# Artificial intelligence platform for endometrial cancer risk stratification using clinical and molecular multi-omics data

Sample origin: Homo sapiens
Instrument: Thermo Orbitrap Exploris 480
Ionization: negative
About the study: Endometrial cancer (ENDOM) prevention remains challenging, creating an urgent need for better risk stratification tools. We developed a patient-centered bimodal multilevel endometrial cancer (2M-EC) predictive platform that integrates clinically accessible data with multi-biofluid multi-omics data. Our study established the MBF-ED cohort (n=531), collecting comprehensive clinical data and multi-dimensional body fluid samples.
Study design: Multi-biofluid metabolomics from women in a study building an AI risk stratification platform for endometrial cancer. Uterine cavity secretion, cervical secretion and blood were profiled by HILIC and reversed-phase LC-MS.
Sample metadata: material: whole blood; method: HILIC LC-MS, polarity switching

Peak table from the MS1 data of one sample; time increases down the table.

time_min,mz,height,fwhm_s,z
1.00,252.197,6.8e5,6,-
1.00,139.040,6.3e5,16,-
1.01,615.461,3.5e6,15,1
1.01,591.391,3.3e6,5,1
1.01,87.045,1.6e6,15,-
1.01,121.102,1.6e6,9,-
1.01,124.007,1.0e6,23,-
1.01,595.412,9.3e5,9,-
1.01,506.430,8.6e5,12,-
1.01,190.087,8.5e5,13,-
1.01,577.424,7.6e5,16,-
1.01,535.274,5.4e5,4,-
1.01,103.040,5.3e5,25,-
1.01,451.216,5.2e5,13,-
1.02,504.274,5.2e6,6,1
1.02,556.446,3.5e6,13,-
1.02,300.091,1.9e6,8,-
1.02,129.092,1.7e6,11,-
1.02,385.239,1.0e6,6,-
1.02,199.134,7.0e5,19,-
1.02,567.404,6.8e5,9,-
1.02,114.003,6.3e5,8,-
1.02,818.586,4.7e5,7,-
1.03,429.301,6.0e6,9,1
1.03,115.076,5.7e6,4,-
1.03,403.358,1.9e6,8,-
1.03,263.129,1.7e6,5,-
1.03,287.612,1.4e6,13,-
1.03,389.343,7.7e5,22,-
1.03,373.275,6.2e5,6,-
1.03,219.139,6.1e5,3,-
1.03,328.237,5.2e5,7,-
1.03,155.072,4.6e5,4,-
1.04,469.353,4.5e5,4,-
1.04,279.253,4.2e5,5,-
1.05,141.017,2.9e6,28,-
1.05,485.305,4.8e5,23,-
1.07,213.150,3.2e6,16,-
1.07,141.092,3.0e6,12,-
1.07,158.061,1.9e6,37,-
1.07,176.014,1.8e6,18,-
1.07,480.274,1.5e6,7,-
1.07,377.270,5.9e5,13,-
1.07,131.035,5.7e5,9,-
1.07,141.924,4.6e5,5,-
1.08,89.024,5.9e6,20,-
1.08,172.958,5.6e5,8,-
1.08,164.035,4.7e5,5,-
1.09,400.188,1.3e6,26,-
1.09,125.036,7.0e5,23,-
1.09,483.311,5.0e5,8,-
1.10,139.007,6.3e5,15,-
1.10,282.171,5.3e5,7,-
1.11,151.051,2.9e6,14,-
1.11,331.061,1.4e6,17,-
1.11,118.927,1.0e6,24,-
1.11,181.014,7.9e5,13,-
1.12,427.216,6.3e6,23,1
1.12,495.347,1.3e6,30,-
1.12,170.997,1.3e6,11,-
1.12,469.390,6.7e5,21,-
1.12,340.203,5.3e5,6,-
1.13,483.289,1.4e6,12,-
1.13,205.029,1.3e6,23,-
1.13,270.208,9.8e5,5,-
1.13,194.049,5.7e5,18,-
1.13,349.026,5.6e5,6,-
1.13,197.118,5.3e5,10,-
1.13,335.222,4.7e5,8,-
1.14,467.315,4.3e6,18,1
1.14,357.101,1.5e6,34,-
1.14,312.226,6.7e5,17,-
1.14,397.333,5.7e5,13,-
1.14,156.103,5.6e5,3,-
1.15,80.965,4.4e6,21,-
1.15,114.934,1.7e6,36,-
1.15,85.004,1.3e6,30,-
1.15,173.118,7.5e5,24,-
1.15,204.993,4.3e5,5,-
1.16,127.999,9.6e5,18,-
1.16,183.066,5.3e5,14,-
1.16,423.185,4.8e5,8,-
1.16,201.150,4.8e5,13,-
1.16,614.450,4.3e5,13,-
1.18,71.014,2.7e6,9,-
1.18,216.985,1.3e6,17,-
1.18,201.958,9.5e5,21,-
1.18,181.098,6.7e5,12,-
1.18,375.276,6.2e5,5,-
1.18,112.955,5.1e5,9,-
1.18,135.045,5.0e5,13,-
1.18,160.041,4.7e5,13,-
1.18,267.233,4.6e5,6,-
1.18,629.419,4.3e5,7,-
1.18,496.350,4.3e5,5,-
1.19,311.223,3.4e6,15,-
1.19,165.014,1.7e6,21,-
1.19,192.049,1.0e6,7,-
1.19,168.103,6.0e5,10,-
1.19,213.113,5.2e5,15,-
1.19,154.948,5.1e5,10,-
1.19,341.197,4.2e5,12,-
1.20,326.188,6.7e5,33,-
1.20,467.337,5.1e5,8,-
1.20,141.924,4.8e5,13,-
1.21,257.078,8.5e5,15,-
1.21,119.035,7.8e5,12,-
1.21,516.415,6.5e5,13,-
1.21,247.083,5.5e5,8,-
1.22,130.066,6.3e5,9,-
1.23,112.988,1.8e6,58,-
1.23,132.924,6.8e5,21,-
1.23,465.300,6.7e5,10,-
1.23,463.378,4.4e5,5,-
1.24,148.041,4.9e5,19,-
1.24,187.098,4.2e5,5,-
1.25,117.929,3.8e6,32,-
1.25,300.040,2.9e6,19,-
1.25,166.994,1.8e6,33,-
1.25,115.015,8.6e5,12,-
1.26,595.436,2.3e6,34,-
1.26,72.009,6.2e5,23,-
1.26,169.098,5.5e5,12,-
1.26,408.321,5.1e5,5,-
1.27,163.015,6.3e5,6,-
1.27,279.225,6.0e5,8,-
1.27,145.037,5.1e5,7,-
1.27,233.569,4.4e5,13,-
1.27,101.934,4.4e5,7,-
1.29,229.003,1.3e6,21,-
1.29,282.992,1.1e6,28,-
1.30,611.407,1.1e6,7,-
1.30,435.134,1.0e6,25,-
1.30,471.312,5.3e5,7,-
1.32,248.973,5.1e5,9,-
1.33,95.025,9.3e5,11,-
1.33,239.085,5.6e5,3,-
1.33,127.948,5.0e5,11,-
1.34,343.086,1.9e6,24,-
1.34,577.375,7.1e5,11,-
1.34,166.059,5.2e5,15,-
1.35,116.051,4.2e5,4,-
1.37,73.030,2.3e6,51,-
1.37,169.014,8.6e5,3,-
1.40,389.049,6.2e6,7,-
1.41,227.129,4.6e6,13,-
1.41,103.004,9.2e5,9,-
1.42,280.116,3.2e6,20,-
1.42,824.581,3.0e6,5,1
1.42,347.186,2.0e6,11,-
1.42,154.991,1.3e6,6,-
1.43,437.328,7.1e6,38,-
1.43,435.348,7.1e6,13,-
1.43,471.348,5.8e6,15,1
1.43,313.239,5.2e6,11,-
1.43,360.136,4.6e6,8,-
1.43,485.327,4.5e6,13,-
1.43,142.087,3.9e6,20,-
1.43,451.381,3.8e6,13,1
1.43,551.468,3.6e6,15,-
1.43,420.320,3.5e6,15,-
1.43,890.591,3.5e6,9,-
1.43,453.359,3.5e6,15,-
1.43,617.477,3.3e6,24,1
1.43,453.301,3.2e6,11,-
1.43,818.571,3.2e6,8,1
1.43,469.332,3.2e6,13,1
1.43,184.000,3.1e6,9,-
1.43,211.134,2.9e6,13,-
1.43,560.477,2.8e6,10,-
1.43,239.165,2.6e6,11,-
1.43,600.285,2.6e6,11,-
1.43,219.139,2.5e6,9,-
1.43,569.478,2.5e6,14,-
1.43,140.010,2.2e6,7,-
1.43,280.051,2.2e6,17,-
1.43,459.312,2.2e6,13,-
1.43,455.317,2.1e6,11,-
1.43,401.343,2.0e6,13,-
1.43,154.948,1.9e6,11,-
1.43,253.145,1.9e6,13,-
1.43,335.223,1.8e6,13,-
1.43,515.411,1.6e6,10,-
1.43,98.025,1.3e6,5,-
1.43,467.338,1.1e6,4,-
1.43,163.040,1.1e6,17,-
1.43,481.390,1.1e6,15,-
1.43,181.014,9.6e5,5,-
1.44,466.362,7.3e6,16,-
1.44,315.254,7.1e6,9,1
1.44,579.499,6.8e6,14,-
1.44,578.487,6.3e6,13,-
1.44,286.724,6.2e6,11,-
1.44,892.607,5.9e6,9,1
1.44,199.170,4.9e6,13,-
1.44,185.001,4.1e6,13,-
1.44,393.302,3.8e6,20,-
1.44,126.996,3.6e6,14,-
1.44,311.223,3.4e6,12,-
1.44,244.176,3.3e6,9,-
